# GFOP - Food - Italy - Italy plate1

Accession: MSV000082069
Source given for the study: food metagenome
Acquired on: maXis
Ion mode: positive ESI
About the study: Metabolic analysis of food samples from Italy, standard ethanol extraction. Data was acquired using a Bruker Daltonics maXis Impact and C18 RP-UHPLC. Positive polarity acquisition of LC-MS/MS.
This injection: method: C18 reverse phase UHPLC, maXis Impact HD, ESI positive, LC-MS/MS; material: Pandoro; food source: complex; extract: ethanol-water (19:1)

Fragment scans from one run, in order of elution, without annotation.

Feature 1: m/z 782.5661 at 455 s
# Big peaks (> 33 %)
782.5678	184.0709	146.9797	723.4952	599.5018	724.5013
# Mid-size peaks (8–33 %)
577.5161	600.5032	578.5257	725.5042
# Small peaks (≤ 8 %)
86.0945	467.2532	441.2325	504.3408	601.5088	478.3310	239.2354	147.9825	265.2462	164.9884

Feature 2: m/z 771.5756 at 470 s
# Big peaks (> 33 %)
184.0710
# Mid-size peaks (8–33 %)
146.9798	760.5898	723.4985
# Small peaks (≤ 8 %)
599.4971	761.5927	185.0730	627.5315	577.5208	724.4953	478.3332	341.3036

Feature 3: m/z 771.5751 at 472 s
# Big peaks (> 33 %)
184.0715
# Mid-size peaks (8–33 %)
185.0743	146.9791	723.4960	760.5832
# Small peaks (≤ 8 %)
599.5056	724.4913	577.5201	761.5923	627.5370	628.5332	600.5035	86.0956	504.3375

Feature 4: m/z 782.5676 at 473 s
# Big peaks (> 33 %)
146.9798	782.5682	184.0717	723.4932	599.5010	577.5194
# Mid-size peaks (8–33 %)
724.4987	600.5011	578.5231
# Small peaks (≤ 8 %)
86.0952	504.3424	164.9924	478.3257	725.4998	601.5069	579.5225	441.2345	468.2583	479.3338	779.5565	780.5519	265.2521	185.0751	147.9825	467.2498	597.4843	505.3568	721.4832

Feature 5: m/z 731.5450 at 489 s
# Big peaks (> 33 %)
377.2653	184.0717
# Mid-size peaks (8–33 %)
378.2687
# Small peaks (≤ 8 %)
379.2679	185.0740	589.5562	590.5532	337.2707	591.5383	124.9995

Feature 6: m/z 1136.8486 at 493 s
# Big peaks (> 33 %)
782.5685	783.5710
# Mid-size peaks (8–33 %)
723.4935	784.5755	146.9805	599.4998	724.4996
# Small peaks (≤ 8 %)
600.5065	577.5220	785.5744	780.5616	86.0967	578.5257	504.3404	184.0725	478.3260	725.4971	781.5624

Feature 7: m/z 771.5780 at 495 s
# Big peaks (> 33 %)
184.0718
# Mid-size peaks (8–33 %)
146.9800
# Small peaks (≤ 8 %)
723.4931	599.5043	760.5874	761.5915	577.5150	627.5333	185.0739	724.4983	628.5482	186.0756	600.5021	578.5210	124.9983	725.5021	629.5329	504.3389

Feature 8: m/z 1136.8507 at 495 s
# Big peaks (> 33 %)
782.5679	783.5718
# Mid-size peaks (8–33 %)
723.4974	784.5718
# Small peaks (≤ 8 %)
146.9787	724.4987	599.5018	184.0709	600.4999	577.5168	780.5469	725.5072	785.5875	578.5237	760.5909

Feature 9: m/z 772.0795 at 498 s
# Big peaks (> 33 %)
184.0718
# Mid-size peaks (8–33 %)
599.5016	146.9797
# Small peaks (≤ 8 %)
760.5863	723.4974	185.0766	577.5211	628.5394	761.5854	724.4958	600.5112	124.9989	629.5534	627.5361	578.5262	86.0954	478.3289	504.3451	341.3050	338.2675	768.5803	164.9918	591.5380

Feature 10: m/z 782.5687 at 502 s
# Big peaks (> 33 %)
184.0719	782.5680	146.9801	723.4934	599.5008	577.5182
# Mid-size peaks (8–33 %)
724.4975	600.5062	578.5205	86.0953
# Small peaks (≤ 8 %)
164.9899	725.4979	467.2517	185.0762	601.5062	504.3407	579.5257	478.3275	147.9839	265.2492	239.2353	780.5483	124.9976	468.2566	505.3468	445.2715	95.0848	148.9867

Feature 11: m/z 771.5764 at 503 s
# Big peaks (> 33 %)
184.0717
# Mid-size peaks (8–33 %)
723.4924	146.9794	760.5853
# Small peaks (≤ 8 %)
761.5887	599.5037	185.0730	577.5190	600.5023	724.4969	627.5356	578.5206	629.5380	725.5052	124.9978	601.4988	762.5869	86.0947	628.5386

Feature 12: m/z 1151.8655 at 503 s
# Big peaks (> 33 %)
184.0715	782.5685	760.5875
# Mid-size peaks (8–33 %)
783.5696	761.5917	723.4927	599.5010	146.9802
# Small peaks (≤ 8 %)
784.5730	185.0744	762.5954	724.4961	600.5035	577.5159	86.0968	763.5808	198.0888	504.3427	526.3248	774.5934
